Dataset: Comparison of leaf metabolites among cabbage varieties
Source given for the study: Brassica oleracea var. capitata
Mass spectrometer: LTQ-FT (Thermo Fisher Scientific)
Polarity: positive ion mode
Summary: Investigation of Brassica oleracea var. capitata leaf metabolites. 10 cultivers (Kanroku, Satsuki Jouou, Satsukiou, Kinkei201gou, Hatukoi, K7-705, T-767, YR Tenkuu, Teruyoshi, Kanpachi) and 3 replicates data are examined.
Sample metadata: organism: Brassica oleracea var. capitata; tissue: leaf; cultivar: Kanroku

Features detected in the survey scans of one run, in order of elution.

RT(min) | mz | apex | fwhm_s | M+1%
46.90 | 266.232 | 2.2e4 | 36 | -
46.90 | 327.271 | 2.2e4 | 8 | -
46.90 | 641.381 | 1.4e4 | 65 | -
46.90 | 541.615 | 1.2e4 | 21 | -
46.90 | 724.457 | 1.2e4 | 12 | -
46.93 | 223.507 | 5.2e3 | 21 | -
46.96 | 338.341 | 1.6e4 | 35 | -
46.96 | 376.051 | 7.2e3 | 102 | -
46.96 | 469.365 | 5.9e3 | 8 | -
46.96 | 376.012 | 5.6e3 | 13 | -
47.00 | 1123.715 | 3.6e4 | 38 | 70
47.00 | 728.366 | 1.4e4 | 127 | -
47.00 | 325.321 | 9.5e3 | 25 | -
47.00 | 1125.602 | 8.8e3 | 19 | -
47.00 | 519.138 | 8.6e3 | 13 | -
47.00 | 1120.656 | 7.5e3 | 29 | -
47.03 | 284.295 | 1.6e4 | 35 | -
47.03 | 1118.793 | 8.5e3 | 60 | 66
47.06 | 308.000 | 2.4e4 | 8 | -
47.06 | 701.475 | 8.8e3 | 33 | -
47.06 | 1102.617 | 8.3e3 | 27 | -
47.09 | 345.282 | 1.5e4 | 27 | -
47.09 | 382.038 | 5.5e3 | 13 | -
47.12 | 379.029 | 1.3e4 | 29 | -
47.12 | 359.753 | 1.2e4 | 10 | -
47.12 | 540.622 | 9.5e3 | 39 | -
47.12 | 379.045 | 9.1e3 | 23 | -
47.15 | 327.271 | 2.4e4 | 29 | -
47.15 | 709.498 | 6.7e3 | 12 | -
47.19 | 308.000 | 2.8e4 | 8 | -
47.19 | 811.919 | 2.4e4 | 56 | -
47.22 | 609.238 | 1.0e4 | 52 | -
47.22 | 1140.562 | 6.4e3 | 13 | -
47.22 | 1120.645 | 5.3e3 | 23 | -
47.25 | 380.037 | 2.5e4 | 15 | -
47.25 | 376.022 | 1.6e4 | 25 | -
47.25 | 359.756 | 1.2e4 | 15 | -
47.25 | 1125.724 | 1.2e4 | 50 | -
47.25 | 1021.771 | 8.0e3 | 11 | -
47.28 | 309.997 | 2.4e4 | 27 | -
47.28 | 1118.656 | 1.6e4 | 15 | -
47.28 | 810.939 | 1.4e4 | 69 | -
47.28 | 1142.659 | 1.4e4 | 88 | -
47.28 | 1125.612 | 1.3e4 | 21 | 45
47.28 | 758.497 | 1.1e4 | 27 | -
47.28 | 812.421 | 1.0e4 | 13 | -
47.28 | 497.111 | 8.1e3 | 10 | -
47.28 | 1140.701 | 6.4e3 | 11 | -
47.32 | 707.432 | 1.6e4 | 73 | -
47.32 | 215.848 | 9.7e3 | 23 | -
47.35 | 696.469 | 1.1e4 | 31 | -
47.35 | 715.455 | 7.3e3 | 21 | -
47.38 | 308.000 | 3.0e4 | 11 | -
47.38 | 269.809 | 1.0e4 | 25 | -
47.41 | 249.206 | 1.3e4 | 60 | -
47.41 | 726.391 | 8.5e3 | 57 | -
47.44 | 235.165 | 1.5e4 | 13 | -
47.44 | 223.510 | 1.3e4 | 17 | -
47.44 | 359.745 | 1.2e4 | 33 | -
47.44 | 694.452 | 9.8e3 | 12 | -
47.47 | 852.562 | 8.7e3 | 19 | -
47.50 | 237.187 | 7.9e3 | 18 | -
47.50 | 810.955 | 7.4e3 | 31 | -
47.54 | 308.000 | 3.3e4 | 23 | -
47.54 | 376.021 | 1.5e4 | 23 | -
47.54 | 1066.641 | 1.2e4 | 27 | -
47.54 | 726.473 | 9.2e3 | 27 | -
47.54 | 253.086 | 7.1e3 | 19 | -
47.54 | 727.493 | 6.8e3 | 17 | -
47.57 | 1140.731 | 6.1e3 | 14 | -
47.60 | 818.914 | 1.3e4 | 31 | -
47.60 | 235.186 | 1.2e4 | 52 | -
47.60 | 633.375 | 9.0e3 | 10 | -
47.60 | 1140.620 | 8.6e3 | 15 | -
47.60 | 554.156 | 6.7e3 | 38 | -
47.63 | 380.040 | 1.9e4 | 27 | -
47.63 | 1122.640 | 1.0e4 | 36 | -
47.63 | 540.593 | 9.5e3 | 29 | -
47.63 | 1102.617 | 7.1e3 | 37 | -
47.63 | 725.458 | 5.9e3 | 23 | -
47.67 | 541.281 | 2.9e4 | 42 | -
47.67 | 683.465 | 1.3e4 | 98 | -
47.67 | 1104.705 | 1.1e4 | 14 | -
47.67 | 710.472 | 8.6e3 | 31 | -
47.70 | 556.173 | 2.0e4 | 102 | -
47.70 | 310.310 | 1.5e4 | 16 | -
47.70 | 631.397 | 8.0e3 | 15 | -
47.73 | 524.371 | 1.2e4 | 10 | -
47.73 | 850.544 | 1.0e4 | 25 | -
47.73 | 712.491 | 1.0e4 | 40 | -
47.73 | 1123.795 | 7.3e3 | 12 | -
47.77 | 327.271 | 2.9e4 | 46 | -
47.77 | 555.175 | 2.3e4 | 98 | -
47.77 | 726.377 | 1.4e4 | 17 | -
47.77 | 663.410 | 1.1e4 | 17 | -
47.77 | 1020.754 | 1.1e4 | 19 | -
47.77 | 954.615 | 6.3e3 | 12 | -
47.80 | 595.472 | 1.8e4 | 91 | -
47.80 | 610.210 | 5.3e3 | 14 | -
47.83 | 310.310 | 2.4e4 | 7 | -
